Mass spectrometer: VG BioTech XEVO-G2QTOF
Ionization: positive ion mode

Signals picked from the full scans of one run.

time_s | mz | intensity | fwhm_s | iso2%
45 | 110.008 | 1.2e3 | 3 | -
45 | 112.005 | 2.9e2 | 3 | -
45 | 68.983 | 1.7e2 | 3 | -
82 | 82.031 | 5.5e1 | 5 | -
83 | 82.028 | 1.3e2 | 6 | -
169 | 146.060 | 6.1e1 | 2 | -
234 | 303.050 | 1.2e3 | 5 | -
235 | 304.057 | 2.2e2 | 3 | -
251 | 289.062 | 9.7e1 | 2 | -
252 | 287.055 | 1.9e3 | 3 | -
252 | 288.066 | 1.2e2 | 4 | -
253 | 449.103 | 9.5e1 | 4 | -
314 | 590.276 | 7.3e2 | 3 | -
352 | 1089.513 | 4.0e2 | 5 | -
352 | 433.244 | 1.0e2 | 3 | -
353 | 169.086 | 8.1e2 | 6 | -
353 | 469.255 | 3.6e2 | 6 | -
353 | 470.259 | 2.7e2 | 3 | -
353 | 1171.492 | 1.4e2 | 5 | -
353 | 1071.499 | 1.1e2 | 5 | -
353 | 1172.522 | 2.7e1 | 4 | -
354 | 567.230 | 6.6e2 | 4 | -
354 | 1169.469 | 5.3e2 | 6 | -
354 | 568.226 | 2.7e2 | 4 | -
354 | 469.265 | 2.6e2 | 6 | -
354 | 1172.471 | 2.8e1 | 5 | -
659 | 149.931 | 1.1e2 | 6 | -
686 | 147.930 | 5.7e1 | 6 | -
686 | 108.904 | 4.4e1 | 4 | -
782 | 141.958 | 1.7e2 | 18 | -
788 | 97.967 | 8.9e1 | 9 | -
806 | 113.966 | 4.2e1 | 8 | -
812 | 113.964 | 2.9e1 | 6 | -
